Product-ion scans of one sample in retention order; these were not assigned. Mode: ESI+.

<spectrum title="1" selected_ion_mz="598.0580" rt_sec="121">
<mz>111.079 216.126 300.017 404.988 453.034 454.028 489.046 509.011 539.069 540.968 541.984 557.084 560.095 561.057</mz>
<intensity>36 31 29 29 33 31 40 32 100 40 36 33 42 47</intensity>
</spectrum>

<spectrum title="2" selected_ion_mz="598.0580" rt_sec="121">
<mz>170.076 289.019 300.016 344.968 362.981 538.023 539.073 540.964 540.987 541.028 541.981 560.091 561.048 579.234</mz>
<intensity>45 70 65 40 71 43 100 48 42 41 39 70 65 42</intensity>
</spectrum>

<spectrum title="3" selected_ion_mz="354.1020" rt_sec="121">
<mz>162.078 180.088 181.090 222.098</mz>
<intensity>12 100 10 5</intensity>
</spectrum>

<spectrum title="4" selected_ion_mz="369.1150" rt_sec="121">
<mz>141.054 149.061 167.070 191.069 195.099 209.081 237.111 251.054 268.079 269.082 325.125 333.133 350.121 351.143</mz>
<intensity>5 5 7 6 9 7 18 5 100 13 7 5 14 21</intensity>
</spectrum>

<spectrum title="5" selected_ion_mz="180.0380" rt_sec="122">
<mz>96.962 97.968 98.960 113.965 119.035 135.067 141.959 161.042 162.077 163.053 163.080</mz>
<intensity>5 24 6 4 4 7 9 18 100 5 12</intensity>
</spectrum>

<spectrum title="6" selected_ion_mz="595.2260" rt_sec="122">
<mz>289.017 320.140 346.110 363.141 364.145 445.182 446.182 463.194 464.195 478.156 495.182 552.232 577.225 578.231</mz>
<intensity>5 5 6 34 9 21 4 100 20 5 27 16 13 6</intensity>
</spectrum>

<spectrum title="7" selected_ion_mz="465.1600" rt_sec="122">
<mz>124.039 140.071 248.093 288.977 316.973 334.090 344.970 348.104 358.000 365.135 385.995 387.002 422.181 433.163</mz>
<intensity>7 21 9 9 36 27 23 15 15 22 100 8 13 12</intensity>
</spectrum>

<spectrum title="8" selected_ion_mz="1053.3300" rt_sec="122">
<mz>282.006 300.017 528.021 545.107 546.023 590.038 590.065 591.062 608.066 609.072 610.069 645.156 690.114 708.115</mz>
<intensity>20 100 22 43 20 23 38 21 78 41 32 20 23 18</intensity>
</spectrum>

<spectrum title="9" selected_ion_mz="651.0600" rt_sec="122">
<mz>317.989 344.971 345.973 402.007 405.992 429.992 439.994 440.998 441.991 456.997 458.002 459.002 460.005 632.049</mz>
<intensity>11 31 38 14 17 15 39 14 17 54 100 41 31 12</intensity>
</spectrum>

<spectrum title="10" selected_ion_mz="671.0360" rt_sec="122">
<mz>226.972 278.984 280.992 303.018 325.041 341.007 344.982 348.056 401.009 424.999 453.036 480.013 481.018 615.078</mz>
<intensity>19 36 18 17 23 20 31 18 27 22 32 15 22 100</intensity>
</spectrum>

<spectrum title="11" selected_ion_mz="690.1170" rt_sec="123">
<mz>344.970 401.004 404.992 428.997 431.010 438.987 440.991 456.997 458.001 459.000 519.022 631.052 632.059 649.059</mz>
<intensity>19 8 17 13 7 10 13 100 25 25 12 20 8 17</intensity>
</spectrum>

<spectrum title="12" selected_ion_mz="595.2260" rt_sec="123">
<mz>152.059 153.090 262.129 289.018 363.143 427.180 445.181 446.184 446.205 463.195 464.208 490.041 515.058 577.235</mz>
<intensity>22 21 22 40 51 25 54 20 25 100 22 18 32 24</intensity>
</spectrum>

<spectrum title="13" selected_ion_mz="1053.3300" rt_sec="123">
<mz>300.013 510.010 528.023 545.100 546.035 547.038 572.036 590.059 608.070 609.073 610.068 611.074 672.099 690.125</mz>
<intensity>67 35 78 46 63 31 30 75 100 32 37 31 46 51</intensity>
</spectrum>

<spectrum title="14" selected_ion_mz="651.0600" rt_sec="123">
<mz>344.970 345.973 402.005 405.995 428.998 430.000 431.008 432.007 439.992 440.995 456.997 458.000 459.000 460.000</mz>
<intensity>24 29 12 14 15 15 9 9 29 16 48 100 26 15</intensity>
</spectrum>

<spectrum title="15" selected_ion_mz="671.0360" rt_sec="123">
<mz>226.973 250.004 278.980 292.015 341.011 441.007 453.029 457.004 480.022 497.030 573.072 615.075 633.096 637.009</mz>
<intensity>27 62 37 41 31 27 44 62 61 67 26 100 29 26</intensity>
</spectrum>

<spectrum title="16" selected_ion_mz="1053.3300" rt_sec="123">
<mz>300.018 510.014 528.021 545.118 546.040 554.034 572.057 590.064 591.070 608.063 610.068 690.117 691.115 708.113</mz>
<intensity>55 28 97 26 54 39 29 97 45 77 39 100 28 35</intensity>
</spectrum>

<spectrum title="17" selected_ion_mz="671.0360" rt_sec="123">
<mz>250.003 262.002 277.998 292.013 329.004 344.983 364.034 428.994 480.026 481.027 497.025 551.039 615.077 654.072</mz>
<intensity>32 36 15 45 23 18 52 21 57 46 49 17 100 22</intensity>
</spectrum>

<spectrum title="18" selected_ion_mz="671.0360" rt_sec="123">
<mz>207.992 250.001 251.002 262.001 278.004 292.015 364.035 480.025 481.034 497.023 498.034 615.081 654.069 655.090</mz>
<intensity>19 39 19 22 23 48 46 100 60 67 53 23 47 30</intensity>
</spectrum>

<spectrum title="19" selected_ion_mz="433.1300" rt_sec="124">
<mz>124.039 140.069 250.108 251.110 316.083 318.097 333.108 334.141 335.124 372.145 374.165 392.174 415.152 416.154</mz>
<intensity>67 14 100 13 31 25 42 15 49 22 13 13 55 18</intensity>
</spectrum>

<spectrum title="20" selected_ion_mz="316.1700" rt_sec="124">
<mz>84.081 102.092 159.066 176.092 184.169 216.123 217.128 232.991 236.947 277.977</mz>
<intensity>5 6 22 19 5 100 13 5 10 6</intensity>
</spectrum>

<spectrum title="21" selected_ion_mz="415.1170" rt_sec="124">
<mz>119.049 124.041 192.067 246.093 250.107 298.085 304.974 315.098 328.979 332.968 333.979 334.978 350.976 373.983</mz>
<intensity>33 25 48 10 35 10 14 26 18 100 22 10 10 11</intensity>
</spectrum>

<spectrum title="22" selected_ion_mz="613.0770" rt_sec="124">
<mz>132.957 200.982 332.970 344.967 362.979 392.984 404.985 405.994 416.993 420.985 421.989 428.986 446.999 595.075</mz>
<intensity>20 21 19 75 28 18 100 20 55 59 25 20 38 22</intensity>
</spectrum>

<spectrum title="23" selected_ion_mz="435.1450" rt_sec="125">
<mz>124.039 140.070 195.070 251.111 252.115 262.133 263.141 318.096 335.125 336.129 374.162 375.163 392.168 417.167</mz>
<intensity>15 11 11 17 19 56 9 65 100 17 53 10 29 32</intensity>
</spectrum>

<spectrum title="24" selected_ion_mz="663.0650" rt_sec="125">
<mz>136.061 234.967 338.081 344.967 346.976 356.091 404.993 423.002 464.988 465.996 480.980 483.000 484.000 500.000</mz>
<intensity>32 40 25 40 34 33 83 25 100 36 33 96 62 32</intensity>
</spectrum>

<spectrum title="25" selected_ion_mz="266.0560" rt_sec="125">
<mz>191.071 191.086 219.048 248.091 249.092 250.108 251.108 251.121 252.120 266.054</mz>
<intensity>5 6 4 82 12 100 7 6 5 5</intensity>
</spectrum>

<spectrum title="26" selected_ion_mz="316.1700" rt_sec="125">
<mz>99.044 115.040 123.117 159.066 176.092 216.123 217.127 236.948 277.975</mz>
<intensity>5 6 5 17 20 100 14 12 7</intensity>
</spectrum>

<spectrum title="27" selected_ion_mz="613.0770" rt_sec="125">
<mz>174.971 258.987 316.974 344.965 345.975 346.993 362.981 403.987 404.989 416.988 417.999 418.999 420.985 447.003</mz>
<intensity>22 30 28 68 31 28 35 24 100 67 30 20 26 27</intensity>
</spectrum>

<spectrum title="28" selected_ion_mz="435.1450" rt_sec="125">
<mz>137.058 140.070 195.067 262.105 262.128 318.098 319.098 335.123 336.127 374.161 375.158 392.158 392.176 417.167</mz>
<intensity>9 12 22 16 15 51 8 100 16 34 10 11 20 22</intensity>
</spectrum>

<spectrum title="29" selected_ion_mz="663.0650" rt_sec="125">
<mz>136.061 310.086 328.097 338.078 344.965 356.092 404.986 405.992 464.972 464.991 482.999 484.008 529.050 564.020</mz>
<intensity>30 47 33 35 29 53 55 26 31 72 100 25 30 69</intensity>
</spectrum>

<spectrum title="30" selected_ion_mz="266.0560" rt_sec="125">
<mz>136.065 180.062 191.079 208.111 248.094 249.096 250.110 251.105 252.120</mz>
<intensity>4 5 9 7 43 7 100 14 4</intensity>
</spectrum>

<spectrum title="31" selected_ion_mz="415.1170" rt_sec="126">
<mz>119.050 175.035 192.065 298.072 304.973 315.098 316.107 319.042 332.971 333.968 334.977 373.991 375.019 375.042</mz>
<intensity>71 24 94 16 21 74 10 12 100 35 11 16 12 8</intensity>
</spectrum>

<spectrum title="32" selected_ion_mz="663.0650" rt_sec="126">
<mz>136.062 239.048 310.095 311.110 338.081 338.993 339.005 356.091 357.007 357.096 404.988 531.212 564.024 625.030</mz>
<intensity>26 11 38 12 20 18 20 100 16 18 15 11 29 14</intensity>
</spectrum>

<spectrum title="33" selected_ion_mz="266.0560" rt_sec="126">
<mz>180.064 191.081 245.045 248.094 249.091 250.108 251.110 252.116</mz>
<intensity>6 7 4 46 7 100 21 8</intensity>
</spectrum>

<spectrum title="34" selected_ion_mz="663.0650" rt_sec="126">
<mz>136.061 218.996 310.082 310.117 328.094 338.080 339.082 356.093 364.032 464.997 516.000 564.018 568.022 623.063</mz>
<intensity>16 11 13 11 21 52 13 100 14 13 11 13 11 13</intensity>
</spectrum>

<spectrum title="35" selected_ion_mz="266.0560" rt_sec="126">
<mz>124.042 180.065 248.093 249.094 250.106 251.110</mz>
<intensity>5 15 53 4 100 20</intensity>
</spectrum>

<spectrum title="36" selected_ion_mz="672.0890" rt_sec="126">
<mz>250.002 262.000 264.019 277.999 292.014 334.024 364.035 480.023 481.024 497.027 498.026 654.076 655.078 672.088</mz>
<intensity>57 37 28 23 53 18 46 100 32 50 23 40 19 19</intensity>
</spectrum>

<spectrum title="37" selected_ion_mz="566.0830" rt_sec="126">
<mz>100.040 168.103 186.113 196.043 240.031 258.043 502.085 529.072 530.075 531.077 532.079 547.077 548.086 549.090</mz>
<intensity>7 18 10 15 13 10 10 8 100 29 9 11 38 15</intensity>
</spectrum>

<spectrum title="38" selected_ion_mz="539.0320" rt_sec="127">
<mz>117.053 159.065 188.037 328.992 344.970 361.965 404.982 406.000 456.894 459.090 480.022 501.070 505.083 521.049</mz>
<intensity>41 100 29 35 84 46 43 33 28 28 46 32 29 34</intensity>
</spectrum>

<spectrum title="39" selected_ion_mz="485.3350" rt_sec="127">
<mz>316.972 330.007 332.967 344.971 345.975 356.097 357.999 360.966 362.979 364.979 385.996 386.999 401.989 404.006</mz>
<intensity>14 5 11 41 6 5 7 12 11 9 100 19 15 12</intensity>
</spectrum>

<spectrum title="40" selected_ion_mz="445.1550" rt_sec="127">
<mz>260.987 288.982 316.975 333.978 344.969 345.975 361.970 362.980 363.984 364.979 385.995 386.997 402.998 427.174</mz>
<intensity>14 17 41 13 93 22 41 44 13 17 100 20 18 15</intensity>
</spectrum>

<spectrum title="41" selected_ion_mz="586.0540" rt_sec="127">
<mz>136.062 168.100 240.030 310.116 344.975 382.058 526.044 527.037 528.042 530.051 530.078 543.041 546.073 548.081</mz>
<intensity>100 17 10 35 12 15 24 15 12 23 39 11 17 19</intensity>
</spectrum>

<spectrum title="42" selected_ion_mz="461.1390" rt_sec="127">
<mz>152.057 186.113 196.043 240.031 258.042 295.073 337.157 343.130 350.135 361.145 381.149 425.137 426.139 443.150</mz>
<intensity>15 29 14 15 25 17 23 28 11 10 12 100 23 35</intensity>
</spectrum>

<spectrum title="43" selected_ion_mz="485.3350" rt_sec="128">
<mz>316.975 332.969 344.969 345.974 358.000 360.963 362.983 364.981 385.996 386.999 389.161 401.989 402.993 404.006</mz>
<intensity>15 9 50 8 12 12 15 11 100 21 7 24 8 12</intensity>
</spectrum>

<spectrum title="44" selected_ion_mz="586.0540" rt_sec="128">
<mz>136.063 310.115 361.975 480.038 481.021 481.048 524.058 526.044 527.039 530.077 543.044 544.050 548.081 568.052</mz>
<intensity>100 22 26 24 22 22 22 59 37 45 63 30 35 26</intensity>
</spectrum>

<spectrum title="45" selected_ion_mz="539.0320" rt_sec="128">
<mz>159.069 184.068 233.023 234.021 333.969 344.961 366.132 369.085 413.120 459.092 497.037 498.037 501.099 521.212</mz>
<intensity>46 27 23 100 36 48 21 21 36 22 32 30 67 33</intensity>
</spectrum>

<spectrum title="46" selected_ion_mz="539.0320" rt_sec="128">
<mz>110.063 136.065 188.035 206.027 208.027 234.017 413.117 422.145 459.084 479.067 497.036 501.092 521.228 522.149</mz>
<intensity>19 19 23 33 21 100 44 34 44 27 21 60 23 28</intensity>
</spectrum>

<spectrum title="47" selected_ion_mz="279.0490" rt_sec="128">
<mz>141.067 201.046 232.108 234.019 250.108 260.103 261.105 262.072 264.088</mz>
<intensity>6 44 7 7 6 100 19 8 7</intensity>
</spectrum>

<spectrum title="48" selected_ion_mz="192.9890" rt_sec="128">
<mz>72.937 92.028 109.053 113.964 119.037 121.028 137.047 138.058 138.068 147.033 150.058 165.049 175.027 176.048</mz>
<intensity>18 21 100 45 54 12 44 22 57 10 37 11 44 13</intensity>
</spectrum>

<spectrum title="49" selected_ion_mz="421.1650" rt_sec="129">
<mz>290.103 290.129 304.118 305.119 307.127 308.132 321.144 322.142 342.974 378.191 379.197 383.994 404.134 404.171</mz>
<intensity>33 6 69 9 58 6 66 12 16 100 20 10 7 11</intensity>
</spectrum>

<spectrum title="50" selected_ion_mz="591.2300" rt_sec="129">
<mz>152.057 292.115 328.105 345.131 427.173 428.171 441.188 443.167 445.184 459.199 460.200 461.177 462.188 559.215</mz>
<intensity>100 12 19 9 29 9 21 22 15 58 14 58 8 7</intensity>
</spectrum>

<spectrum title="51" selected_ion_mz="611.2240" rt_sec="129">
<mz>274.108 344.972 420.987 447.000 461.176 479.191 502.045 519.030 530.035 552.029 553.031 578.229 592.251 595.078</mz>
<intensity>60 47 39 45 100 52 39 32 51 31 28 71 29 28</intensity>
</spectrum>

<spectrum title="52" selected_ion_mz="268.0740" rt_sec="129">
<mz>136.062 180.066 198.076 206.082 221.046 249.038 250.037 250.107 251.110 268.078</mz>
<intensity>5 30 6 4 10 16 4 100 23 5</intensity>
</spectrum>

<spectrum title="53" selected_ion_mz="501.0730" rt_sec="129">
<mz>155.026 177.027 256.026 260.108 281.018 288.044 289.059 289.081 332.030 459.025 464.078 471.173 484.182 486.185</mz>
<intensity>78 65 60 74 57 68 51 62 100 52 55 53 63 96</intensity>
</spectrum>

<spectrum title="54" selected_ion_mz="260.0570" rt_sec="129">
<mz>120.045 141.067 180.959 198.968 207.029 215.041 217.049 222.130 232.108 233.050 235.062 242.090 243.039 245.044</mz>
<intensity>28 78 41 22 25 22 41 57 100 26 79 43 55 84</intensity>
</spectrum>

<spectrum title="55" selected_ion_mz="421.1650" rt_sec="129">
<mz>260.109 290.103 291.100 304.118 307.129 308.135 321.146 335.032 360.181 378.191 379.181 379.196 383.995 404.172</mz>
<intensity>9 48 10 27 75 9 16 10 10 100 9 12 15 19</intensity>
</spectrum>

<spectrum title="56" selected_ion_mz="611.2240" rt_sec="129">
<mz>152.056 166.050 274.107 392.988 404.991 416.993 420.982 443.166 446.187 461.179 462.182 530.037 552.036 578.228</mz>
<intensity>45 14 70 16 32 20 19 18 17 100 29 17 17 29</intensity>
</spectrum>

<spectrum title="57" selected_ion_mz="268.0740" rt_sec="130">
<mz>136.061 180.065 198.073 221.044 226.024 228.041 229.113 232.100 249.039 249.098 250.068 250.108 251.110 268.077</mz>
<intensity>14 11 5 18 7 6 9 7 21 6 8 100 18 11</intensity>
</spectrum>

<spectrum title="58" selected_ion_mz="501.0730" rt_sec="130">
<mz>155.037 166.047 272.082 332.044 386.113 396.087 401.141 403.134 424.110 445.021 460.194 461.080 462.054 484.170</mz>
<intensity>29 27 38 27 100 28 28 81 27 31 66 31 27 62</intensity>
</spectrum>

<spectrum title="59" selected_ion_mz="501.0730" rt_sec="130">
<mz>152.015 155.028 260.100 264.121 269.064 335.107 338.999 386.113 403.137 455.089 460.114 462.039 483.091 484.023</mz>
<intensity>37 100 34 67 37 56 38 79 82 52 36 51 40 39</intensity>
</spectrum>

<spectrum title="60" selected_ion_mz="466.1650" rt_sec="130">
<mz>124.040 211.062 334.092 335.095 348.108 351.120 352.120 365.134 385.995 404.170 405.172 422.180 423.185 447.175</mz>
<intensity>20 12 70 15 35 100 24 39 15 48 14 88 29 25</intensity>
</spectrum>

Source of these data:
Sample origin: Lecanicillium psalliotae
MS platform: Xevo TQ MS
Strain: H35
Medium: brown rice
Dataset: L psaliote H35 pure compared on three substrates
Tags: Hyperparasite fungi
